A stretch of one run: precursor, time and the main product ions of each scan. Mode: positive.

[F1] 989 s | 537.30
#1 327.1500 100
#2 343.2239 49
#3 299.1682 34
#4 177.0848 24
#5 449.3418 20
#6 221.0715 17
#7 493.2881 15
#8 255.1096 10
#9 309.1329 9
#10 265.1776 9
#11 283.2012 7
#12 239.1283 7
#13 281.2452 3
#14 211.1331 3

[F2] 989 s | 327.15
#1 133.0547 100
#2 176.9914 41
#3 239.1745 27
#4 221.1364 26
#5 283.1453 12
#6 309.0905 8
#7 265.2762 5
#8 195.0800 2

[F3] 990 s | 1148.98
#1 955.3350 100
#2 1117.4034 100
#3 923.3435 55
#4 1116.5333 44
#5 953.4319 41
#6 954.3811 34
#7 1115.3606 23
#8 1130.2915 18
#9 911.3190 17
#10 644.9718 15
#11 869.2876 15
#12 1008.7874 14
#13 740.3644 14
#14 995.9910 13

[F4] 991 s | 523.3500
#1 327.1264 100
#2 329.0075 71
#3 285.1332 34
#4 177.0560 28
#5 435.3293 28
#6 479.2572 23
#7 221.0899 19
#8 309.0832 9
#9 265.1387 8
#10 241.1835 7
#11 283.1898 6
#12 239.1535 6
#13 391.1688 5
#14 197.0493 2

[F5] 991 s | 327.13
#1 133.0559 100
#2 177.0309 52
#3 221.1224 29
#4 283.2209 19
#5 239.1213 16
#6 309.1579 6
#7 178.9857 4
#8 223.2127 3

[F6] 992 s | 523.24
#1 327.1887 100
#2 329.0239 64
#3 285.0717 31
#4 177.0243 23
#5 435.2532 23
#6 221.0486 20
#7 479.2840 19
#8 309.0745 10
#9 265.1109 9
#10 241.1396 6
#11 239.2286 5
#12 391.4237 4
#13 283.1759 3
#14 161.0139 2

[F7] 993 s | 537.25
#1 327.1678 100
#2 343.2343 41
#3 299.1919 26
#4 177.0751 20
#5 449.2769 20
#6 493.3203 16
#7 221.1136 15
#8 255.1343 12
#9 309.1240 7
#10 265.1208 7
#11 239.1435 6
#12 283.2308 4
#13 405.3188 3

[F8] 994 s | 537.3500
#1 327.1663 100
#2 343.1212 54
#3 299.1219 32
#4 493.2547 23
#5 449.3669 22
#6 221.0159 22
#7 177.0044 21
#8 255.1021 12
#9 309.1160 9
#10 239.0813 8
#11 265.0083 8
#12 283.2346 6
#13 405.2098 6
#14 444.5056 5

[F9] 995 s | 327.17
#1 133.0265 100
#2 177.0610 39
#3 239.1286 15
#4 283.2413 14
#5 221.1581 13
#6 265.0695 6
#7 309.0624 6

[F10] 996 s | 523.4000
#1 327.1487 100
#2 329.0377 54
#3 285.1548 27
#4 177.0796 24
#5 435.2971 20
#6 221.0699 20
#7 479.3281 19
#8 309.0625 9
#9 265.1572 8
#10 241.1489 7
#11 283.1103 6
#12 239.0855 5
#13 391.2656 3
#14 504.9481 3

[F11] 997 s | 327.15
#1 133.0820 100
#2 177.1202 31
#3 221.1079 19
#4 239.0884 19
#5 283.1483 13
#6 309.1836 11
#7 174.9217 3
#8 223.2526 3
#9 195.1035 2

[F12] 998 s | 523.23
#1 327.1378 100
#2 329.0630 64
#3 435.3217 26
#4 285.0376 25
#5 221.0474 22
#6 177.0538 21
#7 479.2491 17
#8 264.9966 10
#9 309.1776 10
#10 241.1891 7
#11 283.1530 5
#12 239.0935 4
#13 196.8306 2
#14 372.8440 2

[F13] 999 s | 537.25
#1 327.1895 100
#2 343.1495 76
#3 299.1174 35
#4 493.3497 24
#5 177.0536 24
#6 221.0391 21
#7 255.2168 18
#8 449.2967 17
#9 265.1391 9
#10 239.1501 8
#11 309.1908 7
#12 405.3274 5
#13 283.1763 5
#14 211.0347 3

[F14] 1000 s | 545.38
#1 545.3831 100
#2 527.3134 14
#3 501.3915 6
#4 529.2884 5
#5 485.2700 4
#6 526.4396 4
#7 528.3420 4
#8 307.0963 4
#9 484.2311 3
#10 517.3035 3
#11 451.2550 3
#12 518.2374 3
#13 473.2245 2
#14 486.2224 2

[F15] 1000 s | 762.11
#1 583.3613 100
#2 335.3186 65
#3 565.3771 22
#4 491.3216 14
#5 727.2691 13
#6 337.2612 9
#7 717.3879 8
#8 639.6715 8
#9 719.3668 7
#10 745.4247 7
#11 621.5240 7
#12 473.4182 6
#13 305.2459 6
#14 619.4723 5

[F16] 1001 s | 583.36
#1 491.4160 100
#2 565.4128 89
#3 509.3610 46
#4 473.4269 30
#5 335.2695 28
#6 229.1596 15
#7 547.4310 13
#8 333.3771 12
#9 327.3275 9
#10 527.1642 9
#11 461.4849 9
#12 485.3189 8
#13 379.3094 8
#14 499.5842 6

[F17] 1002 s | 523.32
#1 327.2247 100
#2 329.0392 55
#3 285.1272 26
#4 177.0634 26
#5 435.2183 23
#6 479.3920 16
#7 220.9475 15
#8 264.9979 8
#9 283.0699 8
#10 309.0039 7
#11 241.1414 7
#12 239.1409 6
#13 391.4179 3
#14 510.1260 3

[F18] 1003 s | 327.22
#1 133.0604 100
#2 177.0248 29
#3 283.1449 21
#4 239.0091 19
#5 221.1204 16
#6 309.1355 4
#7 222.9821 2
#8 195.1450 2

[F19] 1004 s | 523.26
#1 327.2531 100
#2 329.2258 45
#3 285.1469 33
#4 177.0084 26
#5 435.2975 23
#6 221.1033 17
#7 479.3680 16
#8 309.1295 9
#9 265.0889 8
#10 239.1626 8
#11 283.1505 6
#12 241.2776 6
#13 391.2617 5
#14 196.9861 3

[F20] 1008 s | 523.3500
#1 327.1135 100
#2 329.0432 64
#3 177.1015 27
#4 285.1277 26
#5 435.2217 22
#6 479.2620 20
#7 221.0475 20
#8 309.1257 12
#9 241.1321 9
#10 239.1503 8
#11 265.1449 8
#12 283.1400 7
#13 510.2693 4
#14 391.1862 3

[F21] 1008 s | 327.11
#1 132.9912 100
#2 177.0750 28
#3 283.1615 20
#4 239.0537 19
#5 221.1928 16
#6 309.1369 8
#7 265.1636 4

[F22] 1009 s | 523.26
#1 327.1733 100
#2 329.1729 51
#3 435.2809 24
#4 177.1114 21
#5 221.0613 19
#6 285.2513 19
#7 479.3417 18
#8 265.1518 8
#9 239.1788 7
#10 283.2399 7
#11 241.2042 7
#12 309.0957 7
#13 391.2932 3
#14 205.0024 3

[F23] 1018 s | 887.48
#1 591.2435 100
#2 609.2329 68
#3 870.2804 29
#4 610.3885 24
#5 869.4616 23
#6 592.2936 17
#7 868.7111 16
#8 885.8498 13
#9 608.2869 12
#10 590.6230 12
#11 607.2443 8
#12 851.5086 6
#13 531.2874 5
#14 861.6666 5

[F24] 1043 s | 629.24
#1 601.2000 100
#2 602.2938 27
#3 568.2578 11
#4 525.2015 7
#5 569.2181 4
#6 585.2543 3
#7 611.2616 2

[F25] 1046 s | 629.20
#1 601.2073 100
#2 602.2417 29
#3 568.1558 10
#4 525.1887 8
#5 569.2101 5
#6 585.2263 4
#7 611.2120 2

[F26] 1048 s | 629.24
#1 601.1902 100
#2 602.2568 27
#3 568.1832 20
#4 569.1281 7
#5 525.1926 7
#6 585.2116 4
#7 526.2565 2
#8 611.1906 2

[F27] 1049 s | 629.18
#1 601.2116 100
#2 602.1927 52
#3 568.2408 12
#4 569.2554 8
#5 525.2238 8
#6 526.3046 4
#7 586.2369 4
#8 585.2422 3
#9 570.1923 3
#10 611.1702 2

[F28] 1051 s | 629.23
#1 601.1650 100
#2 602.2677 29
#3 568.1883 16
#4 569.2568 9
#5 525.1565 7
#6 585.1800 5
#7 611.2264 3
#8 586.1965 3
#9 596.1269 2

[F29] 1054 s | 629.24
#1 601.2079 100
#2 568.1769 38
#3 602.2431 29
#4 569.1982 12
#5 525.1766 8
#6 585.2610 3
#7 552.1511 2
#8 567.1202 2
#9 611.1983 2
#10 596.2028 2
#11 526.2930 2

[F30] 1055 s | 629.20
#1 601.1404 100
#2 602.1993 49
#3 568.1647 32
#4 569.1592 18
#5 525.2165 7
#6 570.1629 5
#7 526.2664 4
#8 585.2031 4
#9 586.1942 3
#10 596.2031 3
#11 567.1939 2
#12 611.1451 2
#13 552.1642 2

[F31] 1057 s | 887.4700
#1 591.2315 100
#2 609.2328 64
#3 869.3947 49
#4 592.2335 17
#5 610.3119 13
#6 870.4050 10
#7 607.3085 4
#8 531.3480 3

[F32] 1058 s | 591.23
#1 531.2380 100
#2 559.2858 33
#3 532.3193 21
#4 515.2164 9
#5 560.2194 8
#6 541.2818 4
#7 516.1847 4
#8 459.1633 2

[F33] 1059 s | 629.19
#1 601.2013 100
#2 568.1470 63
#3 602.2211 31
#4 569.1777 21
#5 525.2601 6
#6 585.2809 4
#7 596.2306 4
#8 570.1895 3
#9 552.1984 3
#10 586.1673 2
#11 496.1883 2

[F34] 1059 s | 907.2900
#1 629.1646 100
#2 627.2089 18
#3 628.3256 14
#4 630.2172 6

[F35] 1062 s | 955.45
#1 677.2046 100
#2 645.1435 57
#3 627.1600 56
#4 678.2510 24
#5 923.3081 24
#6 646.1907 15
#7 628.1866 14
#8 609.2242 8
#9 676.2338 3
#10 572.2283 3
#11 610.1642 3
#12 577.2144 2

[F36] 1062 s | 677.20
#1 645.1306 100
#2 627.1991 79
#3 646.1113 20
#4 628.2722 18

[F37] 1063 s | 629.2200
#1 601.2123 100
#2 602.2264 45
#3 568.1967 40
#4 569.1872 23
#5 525.1143 8
#6 570.2114 6
#7 526.1758 4
#8 585.3613 3
#9 567.3284 3
#10 586.2835 3
#11 596.1677 3
#12 552.2483 2
#13 597.2411 2
#14 611.1617 2

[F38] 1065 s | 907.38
#1 629.2285 100
#2 627.1680 19
#3 628.3356 16
#4 630.1845 16

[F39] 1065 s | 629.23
#1 601.2122 100
#2 602.2828 12
#3 568.1934 11
#4 525.2405 6
#5 569.1927 5
#6 585.1822 3
#7 611.1695 2

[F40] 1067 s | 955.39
#1 677.1553 100
#2 645.1110 55
#3 627.1371 55
#4 923.3474 18
#5 678.1877 12
#6 646.1809 8
#7 628.1320 8
#8 609.1071 8
#9 572.0769 4
#10 675.2500 3
#11 577.2447 2

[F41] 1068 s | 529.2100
#1 403.1771 100
#2 291.2599 47
#3 335.1523 46
#4 247.2095 16
#5 315.2083 16
#6 177.0109 15
#7 209.1105 11
#8 485.2160 11
#9 441.2607 11
#10 317.2489 10
#11 359.0919 8
#12 279.0652 7
#13 235.0750 7
#14 165.0784 6

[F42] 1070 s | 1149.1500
#1 955.3170 100
#2 911.3602 28
#3 912.3392 20
#4 633.2374 16
#5 632.1287 12
#6 867.9324 11
#7 869.0361 11
#8 634.2560 8
#9 910.7178 7
#10 1117.1506 5
#11 913.3292 5
#12 677.2000 5
#13 870.1715 4
#14 953.2640 3

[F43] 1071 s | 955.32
#1 677.1404 100
#2 645.0745 67
#3 627.2266 57
#4 609.2375 10
#5 676.0981 4
#6 572.2634 2

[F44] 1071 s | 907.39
#1 629.1664 100
#2 627.1959 23
#3 630.2195 14
#4 628.1816 13

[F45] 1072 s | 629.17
#1 601.1962 100
#2 602.2202 17
#3 568.2064 12
#4 525.2324 6
#5 569.2360 6
#6 585.2629 3

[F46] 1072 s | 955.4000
#1 677.1438 100
#2 645.1238 57
#3 627.1813 55
#4 923.3615 15
#5 678.1732 9
#6 609.1848 7
#7 646.2389 7
#8 628.1736 6
#9 572.2791 2
#10 675.1597 2

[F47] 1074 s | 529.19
#1 403.1456 100
#2 335.0637 49
#3 291.1480 44
#4 315.1708 16
#5 247.2168 15
#6 485.2352 13
#7 209.0831 12
#8 177.0464 10
#9 317.1849 9
#10 359.1834 9
#11 441.1485 9
#12 279.1576 8
#13 165.0384 6
#14 191.0811 5

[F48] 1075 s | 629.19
#1 601.2211 100
#2 568.2023 76
#3 602.2237 30
#4 569.2648 29
#5 525.1674 6
#6 596.1749 5
#7 570.1589 5
#8 552.1917 5
#9 585.1843 4
#10 567.1815 4
#11 597.1198 3
#12 526.1535 3

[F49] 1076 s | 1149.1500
#1 955.2319 100
#2 911.3521 24
#3 912.3328 11
#4 632.2103 10
#5 868.9633 9
#6 633.1956 9
#7 868.0056 5
#8 870.0460 5
#9 1117.3361 4
#10 677.3113 4
#11 910.2473 3
#12 634.1720 3
#13 913.2367 2
#14 953.3781 2

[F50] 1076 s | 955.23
#1 677.2141 100
#2 627.1170 62
#3 645.2568 48
#4 644.6524 8
#5 609.1263 8
#6 675.0793 4
#7 572.1627 2
#8 577.3745 2

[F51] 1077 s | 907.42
#1 629.2344 100
#2 627.1804 24
#3 628.3035 18
#4 630.1796 18

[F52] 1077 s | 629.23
#1 601.1570 100
#2 602.2006 22
#3 568.1356 15
#4 525.2259 7
#5 569.1824 6
#6 585.2222 3

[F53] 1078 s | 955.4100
#1 677.1889 100
#2 645.1158 55
#3 627.1801 52
#4 923.3379 13
#5 609.2153 7
#6 678.1456 4
#7 646.1509 3
#8 628.2096 3

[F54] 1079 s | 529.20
#1 403.1083 100
#2 291.1626 43
#3 335.1432 42
#4 247.1496 15
#5 315.1707 14
#6 209.0826 13
#7 176.9531 10
#8 485.2437 9
#9 359.1608 9
#10 441.2322 8
#11 317.1760 8
#12 279.0787 7
#13 164.9899 6
#14 235.1015 6

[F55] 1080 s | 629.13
#1 601.1723 100
#2 568.2191 55
#3 602.2195 28
#4 569.1647 22
#5 525.1954 7
#6 570.1614 4
#7 567.2057 4
#8 585.2411 3
#9 526.1352 3
#10 597.2008 2
#11 552.2739 2
#12 586.2910 2

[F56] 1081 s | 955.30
#1 677.1559 100
#2 627.1473 54
#3 645.2247 46
#4 609.2009 10
#5 644.4396 4
#6 572.1556 4
#7 551.2289 2

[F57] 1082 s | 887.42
#1 591.2226 100
#2 609.2900 64
#3 869.3616 48
#4 592.2912 21
#5 870.3698 16
#6 610.3325 16
#7 607.2848 15
#8 608.3936 13
#9 531.2324 4
#10 503.2521 4
#11 606.3139 4

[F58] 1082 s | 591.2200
#1 531.1453 100
#2 532.3052 85
#3 559.2551 43
#4 176.7895 13
#5 515.0990 9
#6 503.0467 8
#7 459.3061 6
#8 315.0901 6
#9 558.2603 6
#10 397.2195 4
#11 486.4685 3

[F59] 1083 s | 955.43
#1 677.1248 100
#2 645.1234 57
#3 627.1455 55
#4 678.1259 18
#5 923.4133 13
#6 628.1913 12
#7 646.1309 11
#8 609.1976 8
#9 572.1547 3
#10 610.2778 2

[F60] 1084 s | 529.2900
#1 403.1970 100
#2 335.1343 45
#3 291.2635 42
#4 247.2383 17
#5 315.1759 14
#6 485.1512 12
#7 177.0870 12
#8 209.1035 10
#9 441.2453 9
#10 279.1187 8
#11 317.1981 7
#12 359.2108 7
#13 165.1266 7
#14 191.0851 6

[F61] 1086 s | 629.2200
#1 601.2351 100
#2 602.3128 33
#3 568.2258 30
#4 569.2326 20
#5 525.2629 7
#6 570.2891 5
#7 611.1578 3
#8 596.2347 3
#9 526.2805 2
#10 567.2575 2
#11 585.2836 2

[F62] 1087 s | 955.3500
#1 677.1212 100
#2 645.1407 58
#3 627.1292 53
#4 609.1755 8
#5 678.0922 3
#6 572.1903 2

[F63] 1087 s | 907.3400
#1 629.2067 100
#2 627.1946 25
#3 628.3624 20
#4 630.1623 12

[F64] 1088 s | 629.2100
#1 601.1891 100
#2 602.2181 13
#3 568.2131 13
#4 525.2104 6
#5 569.2010 5
#6 585.2901 3
#7 611.1495 2

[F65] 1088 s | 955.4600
#1 677.1419 100
#2 645.1256 56
#3 627.1741 55
#4 678.1982 16
#5 923.3718 11
#6 628.2009 9
#7 646.1708 9
#8 609.1707 7
#9 675.3372 2

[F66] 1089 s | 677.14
#1 645.1492 100
#2 627.1922 80
#3 628.2960 13
#4 646.1395 13
#5 644.5267 7
#6 609.1378 2

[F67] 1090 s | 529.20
#1 403.2054 100
#2 291.2402 54
#3 335.2319 38
#4 247.1642 19
#5 315.1603 18
#6 177.0621 15
#7 209.0405 15
#8 485.2116 13
#9 441.2353 13
#10 317.2458 11
#11 279.1358 9
#12 359.1176 8
#13 165.0065 8
#14 221.0539 7

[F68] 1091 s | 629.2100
#1 601.1860 100
#2 568.1467 35
#3 602.2087 28
#4 569.2236 18
#5 525.2598 6
#6 567.2451 4
#7 585.4719 3
#8 570.3398 3
#9 596.1652 2
#10 496.1477 2

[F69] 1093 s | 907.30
#1 629.2275 100
#2 627.2081 25
#3 628.3929 19
#4 630.1696 8

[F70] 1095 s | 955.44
#1 677.1544 100
#2 627.1541 58
#3 645.1379 52
#4 923.4196 17
#5 678.2164 13
#6 646.1021 10
#7 628.1415 9
#8 609.1706 9
#9 675.2027 2

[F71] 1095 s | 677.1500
#1 645.1332 100
#2 627.1712 92
#3 646.1478 12
#4 628.2495 12
#5 644.0058 3
#6 609.1001 2

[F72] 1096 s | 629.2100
#1 601.1981 100
#2 568.1276 41
#3 602.2943 34
#4 569.2196 21
#5 525.1786 8
#6 570.2606 4
#7 586.2419 3
#8 585.1263 2
#9 526.2148 2

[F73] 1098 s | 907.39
#1 629.2131 100
#2 627.1428 21
#3 628.1926 13
#4 630.1701 10

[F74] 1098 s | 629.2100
#1 601.2180 100
#2 602.2021 12
#3 568.1175 11
#4 525.2380 7
#5 569.1891 5
#6 585.2925 3

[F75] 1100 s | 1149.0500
#1 955.3131 100
#2 911.2428 34
#3 954.5341 16
#4 633.1558 14
#5 912.3068 13
#6 953.4215 12
#7 870.2610 12
#8 869.0608 10
#9 632.2629 9
#10 1117.2863 6
#11 868.0868 6
#12 871.4895 5
#13 677.2471 5
#14 634.2299 5

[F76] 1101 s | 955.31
#1 677.2004 100
#2 627.2011 64
#3 645.2034 56
#4 676.5820 13
#5 609.1348 8
#6 678.2372 7
#7 675.4424 5
#8 643.2136 3
#9 628.2927 3
#10 572.1790 2
#11 646.1837 2

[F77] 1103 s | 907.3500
#1 629.1999 100
#2 627.2233 22
#3 628.4034 20
#4 630.1819 8

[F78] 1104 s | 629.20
#1 601.1680 100
#2 602.1955 13
#3 568.1970 10
#4 525.2394 7
#5 569.2381 5
#6 585.2308 4

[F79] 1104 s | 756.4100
#1 615.3746 100
#2 616.4105 17
#3 359.2138 16
#4 713.3736 6
#5 547.4044 4
#6 291.2617 3
#7 360.2241 2

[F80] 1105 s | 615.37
#1 359.2183 100
#2 303.1278 13
#3 341.2997 10
#4 361.3062 6
#5 261.1723 3
#6 360.2404 3
#7 175.0196 3
#8 243.1443 2
#9 313.2917 2

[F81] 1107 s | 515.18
#1 403.1231 100
#2 321.0811 25
#3 277.2373 25
#4 209.0522 11
#5 233.1526 9
#6 177.0533 7
#7 315.1614 7
#8 427.2360 7
#9 303.2037 5
#10 471.2288 5
#11 279.2305 5
#12 220.9652 4
#13 359.1891 4
#14 235.2025 3

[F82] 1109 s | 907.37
#1 629.2028 100
#2 627.1859 18
#3 628.3727 16
#4 630.2260 9

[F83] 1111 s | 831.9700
#1 629.2409 100
#2 615.4416 85
#3 692.6676 56
#4 756.3878 53
#5 359.2832 44
#6 630.2051 35
#7 770.2873 33
#8 693.4781 27
#9 683.8986 25
#10 616.5056 25
#11 755.4186 23
#12 691.5612 17
#13 810.4122 17
#14 560.2573 17

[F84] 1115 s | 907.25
#1 629.2147 100
#2 627.1848 18
#3 628.3976 18

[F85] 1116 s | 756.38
#1 615.4225 100
#2 359.2446 14
#3 616.4545 11
#4 713.3314 10
#5 547.3516 3
#6 714.4273 3
#7 291.2451 3

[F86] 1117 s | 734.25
#1 593.3596 100
#2 702.2394 48
#3 561.3416 25
#4 594.4420 9
#5 703.2952 5
#6 562.4669 3

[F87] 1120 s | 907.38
#1 629.2104 100
#2 630.2255 15
#3 628.3589 15
#4 627.1465 15

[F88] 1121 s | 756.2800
#1 615.4296 100
#2 359.3221 12
#3 713.2829 11
#4 616.4016 4
#5 547.4285 4
#6 291.2100 4
#7 714.3683 4
#8 613.3953 3
#9 633.3804 2

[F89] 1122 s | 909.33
#1 629.1791 100
#2 630.1813 52
#3 631.1821 24

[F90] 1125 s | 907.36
#1 629.2223 100
#2 628.3524 19
#3 627.1545 15
#4 630.1982 13

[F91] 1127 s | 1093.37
#1 908.2810 100
#2 630.2123 60
#3 909.3062 39
#4 797.2185 27
#5 629.2316 26
#6 815.1410 25
#7 613.1440 23
#8 631.1926 19
#9 939.2963 16
#10 643.1515 16
#11 580.2247 16
#12 626.1539 12
#13 611.1630 10
#14 816.1970 9

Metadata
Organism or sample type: Picocystis sp.
Mass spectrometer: LTQ XL
Preparation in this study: Total lipid extracts of phytoplankton cultures analysed by LC-MS on an LTQ XL in positive ion mode.
Strain: SENEW1
Method: LTQ XL, positive mode
Extract: total lipid extract
Project: Eukaryotic marine phytoplankton cultures total lipid extracts positive mode
